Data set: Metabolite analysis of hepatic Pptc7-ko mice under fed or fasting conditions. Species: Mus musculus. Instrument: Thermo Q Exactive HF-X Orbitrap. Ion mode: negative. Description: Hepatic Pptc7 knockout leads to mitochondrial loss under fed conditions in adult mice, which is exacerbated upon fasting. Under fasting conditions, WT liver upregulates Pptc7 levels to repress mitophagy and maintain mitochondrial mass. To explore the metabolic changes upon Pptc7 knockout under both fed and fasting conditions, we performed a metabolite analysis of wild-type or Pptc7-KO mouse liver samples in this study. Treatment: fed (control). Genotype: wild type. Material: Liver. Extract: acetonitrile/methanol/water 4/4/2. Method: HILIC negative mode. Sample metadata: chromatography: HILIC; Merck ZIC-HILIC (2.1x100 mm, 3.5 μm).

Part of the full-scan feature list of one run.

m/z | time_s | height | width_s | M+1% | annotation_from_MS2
140.9676 | 86 | 6.9e6 | 11 | - |
498.2894 | 89 | 7.7e7 | 22 | 29 |
227.0668 | 91 | 5.4e6 | 9 | 10 | deoxyuridine, C9H12N2O5 [M-H]-
210.0072 | 92 | 9.2e6 | 14 | 5 | C5H8NO6S-
279.9952 | 93 | 2.4e7 | 5 | 8 | C8H10NO6S2-
143.9905 | 95 | 9.7e6 | 40 | 2 |
231.9431 | 96 | 5.8e6 | 5 | - |
146.9650 | 97 | 1.0e8 | 11 | 0 |
244.8968 | 97 | 1.8e7 | 8 | - |
290.0628 | 97 | 5.6e6 | 13 | - |
512.2685 | 101 | 5.0e7 | 10 | 28 |
140.9676 | 103 | 1.0e7 | 6 | 3 | C2H5O3S2-
114.9352 | 108 | 9.1e6 | 21 | - |
156.9625 | 109 | 1.2e8 | 6 | 2 |
106.9798 | 109 | 3.2e7 | 8 | 3 |
101.0233 | 113 | 1.2e7 | 14 | 5 | C4H5O3-
121.0284 | 114 | 8.1e6 | 12 | 8 |
200.0016 | 114 | 7.7e6 | 8 | 9 | C7H6NO4S-
131.0703 | 117 | 5.7e6 | 19 | - |
514.2840 | 117 | 3.3e8 | 13 | 30 |
596.2875 | 117 | 5.5e6 | 20 | - |
210.0435 | 119 | 8.4e6 | 11 | 8 | C6H12NO5S-
117.0547 | 129 | 3.1e7 | 19 | 6 | C5H9O3-
116.9275 | 132 | 1.8e7 | 26 | - |
222.0259 | 134 | 1.9e7 | 15 | 7 |
232.9242 | 134 | 1.4e8 | 19 | - |
310.9018 | 134 | 7.2e7 | 12 | - |
292.8913 | 134 | 6.7e7 | 13 | - |
99.0077 | 134 | 3.3e7 | 8 | 4 |
255.2326 | 134 | 2.9e7 | 37 | 18 |
131.0340 | 134 | 2.3e7 | 8 | 6 |
292.9456 | 134 | 2.3e7 | 15 | - |
283.2639 | 134 | 1.8e7 | 34 | 20 |
370.8683 | 134 | 1.8e7 | 9 | 26 |
311.9013 | 134 | 1.5e7 | 9 | - |
234.9211 | 134 | 1.4e7 | 30 | - |
293.8907 | 134 | 1.3e7 | 13 | 7 |
312.8982 | 134 | 1.0e7 | 11 | - |
294.8877 | 134 | 8.0e6 | 14 | - |
73.0284 | 134 | 6.4e6 | 6 | - |
762.5078 | 134 | 6.1e6 | 8 | 43 |
206.0816 | 134 | 5.5e6 | 16 | 13 | C11H13NO3 [M-H]-
233.9237 | 135 | 2.0e7 | 29 | 11 |
404.0332 | 135 | 2.0e7 | 6 | 18 |
172.0971 | 135 | 1.2e7 | 16 | 9 |
434.8608 | 135 | 9.6e6 | 59 | 28 |
172.9571 | 136 | 5.6e7 | 42 | - |
154.9464 | 136 | 1.4e7 | 34 | - |
173.9566 | 136 | 6.2e6 | 42 | 15 |
232.9785 | 136 | 8.0e6 | 45 | - |
140.0092 | 140 | 5.8e6 | 14 | - |
374.8941 | 141 | 6.7e6 | 69 | 21 |
266.0892 | 142 | 1.3e7 | 22 | 12 |
314.9275 | 142 | 1.1e7 | 49 | - |
134.0462 | 143 | 9.3e7 | 23 | 6 |
195.0867 | 143 | 9.1e6 | 21 | - |
326.1103 | 145 | 4.1e7 | 22 | - |
516.2880 | 145 | 1.3e7 | 21 | - |
596.2875 | 146 | 6.2e6 | 16 | - |
329.0848 | 148 | 1.5e7 | 13 | - |
302.0659 | 150 | 1.0e7 | 11 | - |
117.0547 | 161 | 1.9e7 | 28 | - | C5H9O3-
75.0077 | 168 | 8.4e6 | 26 | - |
103.0026 | 168 | 6.5e6 | 26 | - |
122.9747 | 170 | 5.9e6 | 58 | - | C2H3O4S-
512.2684 | 173 | 1.6e7 | 36 | - |
385.2230 | 173 | 1.1e7 | 31 | 22 | C20H33O7-
254.9813 | 184 | 2.4e7 | 21 | 7 | C6H7O9S-
371.2071 | 189 | 9.7e6 | 28 | 21 | C19H31O7-
379.1004 | 190 | 5.7e6 | 15 | - |
135.0302 | 190 | 1.3e8 | 22 | 5 | C5H3N4O-
243.0619 | 198 | 8.3e7 | 23 | 10 |
306.0577 | 198 | 3.2e7 | 24 | 10 |
303.0831 | 198 | 7.3e6 | 22 | 11 |
325.0650 | 198 | 6.9e6 | 23 | - |
381.0060 | 198 | 6.5e6 | 23 | 16 |
87.0077 | 205 | 3.5e7 | 34 | - |
140.9854 | 218 | 1.3e7 | 13 | - |
514.2842 | 221 | 7.2e7 | 84 | 30 |
222.0259 | 221 | 5.7e6 | 42 | - |
151.0252 | 242 | 2.0e8 | 25 | 6 | C5H3N4O2-
325.0412 | 242 | 6.4e6 | 21 | 10 |
228.0093 | 248 | 6.4e6 | 34 | 3 |
94.9797 | 264 | 1.5e7 | 31 | - |
103.0390 | 270 | 3.6e7 | 68 | - | C4H7O3-
78.9178 | 286 | 8.2e7 | 21 | - |
173.0083 | 287 | 1.4e7 | 66 | - |
80.9157 | 287 | 9.4e7 | 21 | - |
270.9457 | 287 | 1.6e7 | 18 | 7 |
129.0183 | 290 | 9.0e6 | 165 | - | C5H5O4-
99.0077 | 290 | 7.5e6 | 105 | - | C4H3O3-
111.0077 | 297 | 5.8e6 | 103 | - | C5H3O3-
112.9869 | 299 | 5.7e6 | 77 | - |
166.0171 | 317 | 6.8e7 | 42 | 5 | C4H8NO4S-
223.0818 | 317 | 2.3e7 | 20 | 9 | C8H15O7-
178.0501 | 325 | 8.4e6 | 94 | - | C9H8NO3-
514.2842 | 364 | 1.1e8 | 61 | 29 |
788.5237 | 368 | 9.3e6 | 24 | 49 |
790.5388 | 370 | 7.7e6 | 23 | 46 | PE 40:6, C45H78NO8P [M-H]-
766.5392 | 382 | 2.2e7 | 19 | 49 |
